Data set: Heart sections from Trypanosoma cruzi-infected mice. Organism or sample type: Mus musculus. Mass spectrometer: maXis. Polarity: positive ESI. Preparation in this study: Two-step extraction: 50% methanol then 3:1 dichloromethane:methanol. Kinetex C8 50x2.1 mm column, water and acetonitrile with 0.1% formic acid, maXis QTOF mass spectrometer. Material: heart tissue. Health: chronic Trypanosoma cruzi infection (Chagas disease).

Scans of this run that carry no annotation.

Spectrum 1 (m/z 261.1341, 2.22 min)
261.1328:100 237.0580:10 227.1072:10 167.0918:10 162.1372:8 132.0874:8 130.0901:9 123.0855:13 121.0890:11 120.0830:12 112.0902:9 110.0724:8 109.0681:11 103.0602:8 102.0594:11 100.0782:8 93.0351:9 86.0984:9 85.0561:9 84.0840:58 84.0462:15 82.0685:10

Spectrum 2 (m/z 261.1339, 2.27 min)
244.0999:26 189.0856:31 186.1218:24 180.0789:25 162.0551:26 161.0052:26 155.0771:29 130.0626:36 129.1043:26 120.0839:57 119.0827:25 109.1034:29 107.0893:26 105.0733:46 103.0593:33 102.0686:24 96.0980:26 84.0846:100 82.0733:32 81.0360:24 80.0599:26 79.0560:76

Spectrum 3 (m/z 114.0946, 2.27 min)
114.0946:100 96.0829:16 90.9504:9 79.0588:14

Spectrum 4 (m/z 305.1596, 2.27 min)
305.1594:100 195.1035:7 177.0438:5 175.0844:6 167.0728:6 141.0965:6 139.0506:7 130.0891:6 129.1041:9 129.0727:7 121.1081:8 110.0769:18 108.0561:6 105.0717:6 105.0473:6 103.9925:6 91.0583:14 85.0804:8 84.0855:26 84.0496:14 81.0741:8 79.0577:7

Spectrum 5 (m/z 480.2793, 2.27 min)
480.2763:27 477.2357:6 243.0984:6 242.1923:6 215.1438:8 184.0753:17 136.0791:9 129.1051:63 125.0043:6 120.0846:8 110.0735:11 109.0675:6 104.1104:13 102.0572:10 93.0727:7 87.1043:7 86.1009:66 85.0867:6 84.0847:100 84.0481:44 83.0628:7 82.0702:7

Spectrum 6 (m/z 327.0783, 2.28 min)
327.0824:8 248.1256:9 247.1213:80 215.0943:6 200.0737:8 175.0774:29 149.0739:6 135.0547:11 134.0507:100 133.0643:5 123.0605:4 120.0842:7 113.0730:5 108.0719:27 107.0645:5 106.0558:12 98.9877:4 92.0513:4 86.0995:7 84.0839:6 81.0484:7 79.0574:5

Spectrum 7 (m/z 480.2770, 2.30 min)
478.2173:16 202.1310:10 184.0754:65 175.1211:15 130.0514:10 129.1055:57 125.0019:40 121.0902:11 121.0686:15 120.0826:19 115.0930:11 110.0736:14 104.1113:30 102.0929:11 93.0722:14 91.0580:12 88.0778:11 87.1020:23 86.1002:99 86.0654:14 84.0844:100 84.0476:50

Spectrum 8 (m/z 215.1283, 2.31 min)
215.1301:100 205.0693:9 169.0921:6 157.0857:11 151.0118:6 147.1248:10 147.0855:6 145.0790:8 135.0473:5 134.0117:8 128.0648:10 123.0840:19 118.0678:6 109.1094:8 105.0513:6 101.0639:18 97.0329:8 94.0782:6 91.0572:14 86.1011:5 85.0563:6 79.0244:15

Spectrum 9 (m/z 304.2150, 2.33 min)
304.2137:16 285.8862:4 267.1226:4 227.1275:7 145.0533:8 144.1063:4 135.0689:4 127.0787:4 125.0641:5 123.0845:4 109.0675:5 107.0873:4 105.0729:5 105.0485:4 103.0424:6 101.0628:5 91.0570:7 86.0356:5 85.0316:100 84.0844:8 83.0897:7 81.0738:4

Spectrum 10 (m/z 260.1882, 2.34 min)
260.1873:14 244.0882:4 201.1171:11 200.1434:4 172.1432:4 161.0998:6 137.0977:6 129.0716:7 121.1047:6 120.0846:5 109.0673:6 107.0874:10 105.0713:10 105.0495:4 101.0616:7 99.0867:4 97.0628:5 95.0894:5 85.0320:100 81.0721:6 81.0381:4 79.0579:11

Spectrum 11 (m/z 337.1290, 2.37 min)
181.1065:23 173.0645:27 160.0473:35 146.0649:22 135.0840:24 131.0747:23 130.0671:49 125.0649:40 123.0847:100 121.0973:24 114.0410:27 111.0484:24 109.0674:26 107.0528:24 106.0666:54 105.0717:32 97.0689:83 95.0526:34 93.0715:38 91.0575:73 81.0728:64 81.0385:26

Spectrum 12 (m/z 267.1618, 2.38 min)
267.1648:25 251.1905:15 191.1040:14 167.0924:25 165.0933:34 163.0488:17 161.0639:14 156.0965:17 149.0985:21 133.0787:17 131.0880:27 129.0711:31 123.0831:100 121.1015:14 119.0893:28 109.0667:34 105.0719:18 95.0887:33 93.0739:23 91.0570:56 81.0716:15 79.0569:20

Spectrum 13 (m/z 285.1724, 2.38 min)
283.2664:12 220.1415:9 173.0982:12 163.1165:12 153.0574:13 151.1142:10 123.0843:100 121.1041:32 119.0920:18 110.0734:11 109.0650:24 105.0722:15 105.0543:15 103.0573:10 101.0631:11 97.0694:12 95.0895:17 93.0729:14 91.0572:21 85.0317:45 81.0728:30 81.0356:12

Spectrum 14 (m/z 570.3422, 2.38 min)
570.3430:10 568.3228:3 567.3433:6 552.3325:4 534.3274:4 452.2481:3 325.1677:3 313.1639:4 293.1362:3 269.1409:3 184.0765:100 145.1046:3 145.0696:4 125.0033:51 105.1136:3 104.1100:22 98.9870:6 95.0908:4 91.0571:3 86.0994:44 84.0842:7 79.0568:5

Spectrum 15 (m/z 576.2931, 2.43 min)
576.2961:42 574.2806:28 558.2794:46 556.2708:41 184.0776:68 183.1138:26 181.1045:28 141.0710:28 135.0836:41 131.0912:32 125.0018:25 123.0840:38 119.0868:32 117.0729:43 107.0901:28 105.0744:46 98.9881:72 95.0900:31 93.0729:39 91.0591:100 86.1005:27 79.0580:54

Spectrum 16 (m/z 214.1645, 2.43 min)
195.1366:27 172.0924:18 145.0461:18 143.0924:23 137.0992:32 129.0499:23 126.0691:27 125.0849:16 123.0858:41 117.0782:34 115.0777:17 114.0665:20 111.0823:27 107.0881:18 97.0334:16 95.0562:23 93.0410:26 89.9636:17 81.0729:17 81.0384:20 79.0580:48 79.0245:100

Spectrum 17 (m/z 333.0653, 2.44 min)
333.0640:48 331.2123:19 255.1608:5 250.1584:5 151.0304:5 144.1036:7 137.0466:34 136.0614:5 133.0647:5 130.0712:6 123.0844:9 117.0718:7 105.0541:5 103.0447:5 97.0674:7 95.0512:7 93.0739:9 91.0572:7 85.0318:100 81.0748:13 81.0401:5 79.0579:11

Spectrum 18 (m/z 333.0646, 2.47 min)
333.0666:100 331.2112:12 220.0589:9 179.1469:9 139.0788:9 137.0482:74 136.0663:12 133.1038:9 127.0807:10 123.0839:12 121.1035:10 119.0899:24 119.0383:11 111.0428:17 110.0364:14 109.0665:12 104.0375:10 95.0508:22 85.0291:13 83.0526:15 82.0455:10 79.0562:13

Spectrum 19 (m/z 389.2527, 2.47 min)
389.2538:100 387.2383:13 353.1772:3 205.1349:12 191.0706:4 175.0808:3 165.0939:3 142.0802:3 129.0728:6 121.0698:3 117.0720:9 109.0665:4 105.0728:3 97.1040:4 97.0681:8 95.0901:3 95.0512:3 91.0580:4 85.0691:4 85.0296:5 81.0739:9 79.0578:5

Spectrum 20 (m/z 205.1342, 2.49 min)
205.1353:100 196.1345:6 193.0817:9 178.1242:37 166.1328:6 159.1203:18 151.0661:4 146.0631:8 145.1066:8 145.0704:6 140.0680:11 123.0826:5 118.0735:5 117.0742:5 105.0745:6 105.0481:4 95.0907:14 94.0418:10 82.0695:5 82.0497:9 79.0552:10

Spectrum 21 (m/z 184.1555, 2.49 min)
184.1572:40 167.0905:19 157.1395:22 156.1431:100 155.1127:29 148.0042:22 142.0431:18 137.0980:39 128.0614:20 113.9678:21 110.9750:20 108.0495:23 99.1051:19 99.0240:22 97.0819:23 95.0519:21 91.0603:21 86.0722:46 85.0670:74 85.0321:21 84.0758:21 83.0520:18

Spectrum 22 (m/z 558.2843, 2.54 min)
558.2786:29 556.2740:25 184.0783:100 155.0146:19 145.1052:25 133.1032:20 131.0873:39 125.0044:25 123.0826:20 119.0897:20 118.0746:20 117.0720:28 105.0726:37 98.9878:54 95.0891:48 95.0518:43 93.0726:41 91.0580:61 86.1000:87 83.0543:26 81.0743:33 79.0585:36

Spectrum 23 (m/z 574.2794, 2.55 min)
574.2850:18 287.1317:14 190.1363:14 185.0787:18 184.0766:100 145.1037:16 139.0766:13 125.0026:49 123.0831:43 111.0822:13 107.0503:16 105.0734:13 104.1103:49 98.9860:17 97.0686:16 95.0885:19 95.0507:25 93.0733:33 91.0593:35 86.0993:57 81.0729:33 79.0571:45

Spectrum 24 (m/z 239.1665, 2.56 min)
179.1107:12 177.1678:12 163.1144:30 161.1048:12 157.1097:13 148.0479:12 146.0773:16 145.0901:12 141.0729:13 139.1139:14 130.0804:14 124.0848:25 123.0820:100 121.1081:39 109.0676:15 105.0747:33 100.1137:28 96.0911:13 95.0895:33 95.0510:12 92.0615:17 79.0593:14

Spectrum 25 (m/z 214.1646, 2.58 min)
214.1653:9 191.1503:18 173.1454:5 147.0801:5 129.0715:5 117.0774:27 113.0284:10 109.1039:10 107.0844:5 102.0435:5 99.0655:8 97.0350:5 95.0503:9 95.0202:8 93.0376:7 81.0229:8 81.0031:9 80.0249:10 79.0240:100 77.0443:11 77.0082:18 75.0287:5

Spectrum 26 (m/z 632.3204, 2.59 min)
632.3157:5 630.3474:3 615.3347:3 299.1197:4 256.0961:13 224.1072:3 223.1136:3 185.0818:11 184.0751:100 181.0845:4 166.0668:8 159.1211:4 125.0039:31 123.0815:7 120.0838:3 113.0655:3 110.0714:4 107.0881:5 104.1101:29 97.0658:3 86.0994:26 81.0749:3

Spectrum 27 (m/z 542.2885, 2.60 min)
524.2800:57 383.2585:70 184.0765:78 181.1030:30 173.1372:34 141.0726:29 133.1052:30 131.0896:61 129.0743:81 128.0641:38 123.0846:43 121.1042:39 119.0900:36 107.0895:31 105.0718:41 105.0475:30 98.9865:39 95.0878:45 93.0738:59 91.0586:88 81.0733:32 79.0579:100

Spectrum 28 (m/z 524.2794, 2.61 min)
385.2750:18 383.2544:25 229.1218:17 209.1323:20 184.0739:100 183.1013:18 169.1070:17 159.1251:17 159.0816:16 125.0037:69 123.0830:42 110.0738:18 105.0747:37 97.0674:42 95.0881:27 95.0535:28 93.0739:27 91.0590:55 86.0998:52 83.0514:16 81.0741:30 79.0584:20

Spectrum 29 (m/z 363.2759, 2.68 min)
251.1512:9 172.0184:10 171.0166:100 157.0005:13 156.0224:5 155.0211:18 153.0030:16 143.0887:5 139.0071:6 137.0123:29 133.1055:6 133.0678:5 121.0157:10 107.0879:6 105.0736:5 105.0486:6 93.0714:12 93.0387:7 91.0595:6 86.1006:10 81.0719:8 79.0584:10

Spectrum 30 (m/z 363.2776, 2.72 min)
363.2747:8 251.1416:8 171.0176:100 157.0009:29 155.0220:66 153.0076:30 139.0257:9 137.0116:34 135.0866:8 133.1057:8 123.0832:10 122.9954:8 121.0159:32 119.0882:10 117.0731:9 109.0751:7 105.0732:14 93.0399:12 91.0571:18 84.0859:6 79.0568:10 79.0241:12
